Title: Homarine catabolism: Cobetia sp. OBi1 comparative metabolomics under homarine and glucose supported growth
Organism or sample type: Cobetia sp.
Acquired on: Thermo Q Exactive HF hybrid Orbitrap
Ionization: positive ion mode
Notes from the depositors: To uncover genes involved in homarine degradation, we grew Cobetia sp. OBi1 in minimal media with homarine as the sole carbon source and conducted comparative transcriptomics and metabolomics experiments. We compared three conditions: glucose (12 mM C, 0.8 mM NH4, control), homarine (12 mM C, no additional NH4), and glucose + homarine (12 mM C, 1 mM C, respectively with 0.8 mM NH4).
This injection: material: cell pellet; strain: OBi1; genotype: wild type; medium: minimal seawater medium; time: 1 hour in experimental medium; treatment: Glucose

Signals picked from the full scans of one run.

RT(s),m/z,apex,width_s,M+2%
217,237.946,7.8e3,14,-
218,119.036,9.0e3,21,-
219,125.082,2.5e4,51,-
219,123.081,1.4e4,13,-
219,339.088,1.1e4,32,-
219,478.866,8.3e3,12,-
220,155.101,4.0e4,25,-
220,273.095,3.7e4,33,-
220,547.148,1.7e4,31,-
220,337.161,1.4e4,30,-
220,108.058,1.0e4,84,-
220,502.090,7.7e3,17,-
220,442.869,7.6e3,11,-
221,158.081,8.9e3,7,-
221,234.186,8.8e3,29,-
222,139.058,1.7e4,29,-
222,113.060,9.5e3,106,-
222,429.016,7.7e3,50,-
222,218.154,7.6e3,11,-
223,144.066,6.2e4,37,-
224,257.095,1.2e4,30,-
224,123.080,1.2e4,5,-
224,674.462,8.2e3,9,-
225,349.197,3.8e4,28,-
225,296.171,1.1e4,27,-
225,127.039,8.1e3,7,-
226,363.177,2.9e4,26,-
226,493.327,1.3e4,116,-
226,117.111,9.2e3,26,-
227,125.071,7.7e4,322,-
227,314.064,1.4e4,37,-
227,552.871,1.2e4,65,-
227,320.072,1.0e4,25,-
227,121.076,9.0e3,30,-
227,117.066,8.8e3,29,-
227,134.081,7.9e3,15,-
228,379.171,3.1e4,22,-
228,126.055,2.1e4,26,-
228,123.081,1.8e4,5,-
228,288.944,1.4e4,121,-
228,134.027,1.1e4,27,-
228,482.406,1.0e4,120,-
228,187.144,1.0e4,66,-
228,199.144,8.4e3,27,-
228,448.364,8.3e3,7,-
228,115.076,8.2e3,8,-
228,99.045,8.0e3,21,-
228,137.096,7.7e3,12,-
230,97.029,9.5e3,16,-
230,158.097,8.4e3,29,-
231,244.264,2.2e4,102,-
231,98.061,2.1e4,97,-
231,258.279,1.6e4,99,-
231,156.999,1.2e4,17,-
231,647.296,8.4e3,11,-
231,94.046,7.8e3,14,-
231,121.101,7.7e3,14,-
232,164.101,5.2e4,8,-
233,315.301,2.6e4,24,-
233,216.171,2.2e4,7,-
233,193.045,2.1e4,44,-
233,180.121,1.4e4,9,-
233,172.097,1.1e4,41,-
234,88.022,4.4e4,45,-
234,218.154,7.7e3,9,-
235,306.182,8.9e3,10,-
235,193.095,8.8e3,39,-
235,306.191,8.0e3,12,-
236,258.170,1.6e4,7,-
236,150.078,1.6e4,24,-
236,211.108,9.1e3,52,-
237,123.080,1.5e4,17,-
237,368.098,1.4e4,84,-
237,362.217,8.0e3,33,-
237,135.048,8.0e3,61,-
237,251.985,7.9e3,6,-
238,312.041,1.9e4,30,-
240,312.229,8.3e3,6,-
240,316.321,8.0e3,24,-
241,441.029,8.7e3,28,-
241,358.234,8.5e3,15,-
243,339.088,9.5e3,17,-
243,310.926,8.5e3,17,-
243,244.191,8.1e3,46,-
243,200.237,7.8e3,11,-
245,171.186,8.0e3,5,-
246,182.093,1.7e4,26,-
246,357.099,1.1e4,57,-
246,148.097,9.4e3,11,-
246,120.091,9.0e3,12,-
246,90.111,8.4e3,9,-
246,202.107,7.8e3,13,-
247,226.082,1.1e4,26,-
247,475.298,9.8e3,75,-
247,304.175,8.4e3,11,-
248,153.102,8.6e3,28,-
249,188.128,9.5e3,55,-
250,291.272,9.8e3,109,-
250,330.264,8.0e3,12,-
250,193.002,7.6e3,19,-
